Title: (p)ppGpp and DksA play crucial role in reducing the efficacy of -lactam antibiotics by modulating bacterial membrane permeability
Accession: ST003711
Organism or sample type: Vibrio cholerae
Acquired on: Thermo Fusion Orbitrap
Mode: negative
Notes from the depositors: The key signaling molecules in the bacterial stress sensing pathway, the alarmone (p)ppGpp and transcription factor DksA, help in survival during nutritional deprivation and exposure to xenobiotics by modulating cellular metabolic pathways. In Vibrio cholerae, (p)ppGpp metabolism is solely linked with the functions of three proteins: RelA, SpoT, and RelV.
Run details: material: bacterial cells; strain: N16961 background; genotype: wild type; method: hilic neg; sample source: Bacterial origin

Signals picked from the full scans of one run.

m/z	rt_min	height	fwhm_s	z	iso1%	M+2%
164.839	0.11	1.6e4	9	-	-	-
259.816	0.11	5.6e3	11	-	-	-
161.842	0.14	6.9e3	43	-	-	-
434.266	0.17	5.2e4	12	1	22	-
374.245	0.17	4.4e4	14	-	-	-
410.222	0.17	2.6e4	5	-	-	-
197.808	0.17	2.2e4	9	-	-	-
195.811	0.17	1.6e4	9	-	-	-
420.251	0.17	1.4e4	9	-	-	-
160.844	0.20	1.1e4	37	-	-	-
272.874	0.20	6.5e3	11	-	-	-
110.036	0.20	5.4e3	41	-	-	-
382.873	0.23	6.6e3	19	-	-	-
163.839	0.23	6.5e3	30	-	-	-
186.883	0.23	5.0e3	19	-	-	-
244.890	0.26	5.5e3	34	-	-	-
232.975	0.32	4.6e4	44	-	-	-
106.041	0.32	1.9e4	34	-	-	-
220.853	0.32	1.7e4	32	-	-	-
222.850	0.32	1.2e4	34	-	-	-
158.847	0.32	1.2e4	30	-	-	-
184.886	0.35	8.5e3	32	-	-	-
164.839	0.38	1.5e4	37	-	-	-
165.022	0.38	7.0e3	23	-	-	-
188.972	0.38	6.0e3	27	-	-	-
200.174	0.38	5.8e3	19	-	-	-
354.752	0.41	9.8e3	35	-	-	-
169.877	0.41	7.2e3	34	-	-	-
724.455	0.41	6.0e3	21	-	-	-
166.836	0.41	5.2e3	21	-	-	-
372.988	0.44	7.1e3	32	-	-	-
232.925	0.44	5.2e3	37	-	-	-
442.700	0.44	5.0e3	34	-	-	-
108.021	0.47	6.1e3	32	-	-	-
500.620	0.47	5.5e3	30	-	-	-
416.659	0.52	6.9e3	35	-	-	-
336.781	0.52	5.9e3	25	-	-	-
462.591	0.52	5.7e3	30	-	-	-
502.618	0.52	5.4e3	32	-	-	-
102.064	0.52	5.3e3	27	-	-	-
443.200	0.52	5.0e3	32	-	-	-
260.851	0.55	8.2e3	35	-	-	-
448.735	0.55	6.9e3	34	-	-	-
296.882	0.55	6.9e3	41	-	-	-
768.308	0.55	6.6e3	34	-	-	-
516.633	0.55	6.3e3	34	-	-	-
544.722	0.55	5.9e3	32	-	-	-
558.738	0.55	5.5e3	32	-	-	-
370.815	0.55	5.5e3	28	-	-	-
994.100	0.55	5.4e3	11	-	-	-
257.240	0.55	5.1e3	41	-	-	-
270.880	0.58	8.1e3	30	-	-	-
386.828	0.58	7.4e3	35	-	-	-
452.729	0.58	6.1e3	32	-	-	-
334.783	0.58	5.3e3	34	-	-	-
536.526	0.58	5.1e3	23	-	-	-
598.597	0.61	6.6e3	35	-	-	-
468.792	0.61	5.3e3	23	-	-	-
416.847	0.64	6.3e3	44	-	-	-
173.551	0.64	6.2e3	7	-	-	-
518.719	0.64	5.3e3	23	-	-	-
348.799	0.67	6.0e3	35	-	-	-
492.588	0.70	8.0e3	32	-	-	-
212.075	0.70	6.8e3	28	-	-	-
298.757	0.70	5.2e3	16	-	-	-
207.139	0.70	5.0e3	25	-	-	-
129.976	0.73	8.3e3	30	-	-	-
982.118	0.73	5.0e3	30	-	-	-
459.042	0.76	6.6e3	30	-	-	-
177.903	0.76	5.8e3	7	-	-	-
192.863	0.76	5.7e3	35	-	-	-
210.963	0.76	5.5e3	32	-	-	-
324.760	0.76	5.4e3	9	-	-	-
114.934	0.79	8.3e3	9	-	-	-
458.763	0.79	7.7e3	37	-	-	-
324.755	0.79	7.2e3	37	-	-	-
670.415	0.79	6.0e3	7	-	-	-
509.578	0.79	5.8e3	27	-	-	-
299.202	0.79	5.6e3	19	-	-	-
280.820	0.79	5.6e3	43	-	-	-
166.835	0.79	5.3e3	18	-	-	-
438.706	0.79	5.1e3	23	-	-	-
115.921	0.82	1.5e4	11	-	-	-
117.929	0.82	1.5e4	12	-	-	-
257.819	0.85	4.0e4	5	-	-	-
255.822	0.85	3.9e4	5	-	-	-
341.180	0.85	3.4e4	9	-	-	-
489.278	0.85	3.2e4	7	1	28	-
491.341	0.85	2.4e4	5	-	-	-
493.372	0.85	2.3e4	5	-	-	-
421.227	0.88	4.5e4	7	1	18	-
661.439	0.88	4.5e4	7	-	-	-
367.231	0.88	3.3e4	5	-	-	-
385.101	0.88	2.8e4	5	-	-	-
471.267	0.88	8.8e3	7	-	-	-
266.148	0.91	3.1e4	7	-	-	-
657.450	0.91	2.7e4	7	-	-	-
395.130	0.91	2.5e4	7	-	-	-
425.258	0.91	2.1e4	7	-	-	-
183.012	0.91	2.1e4	7	-	-	-
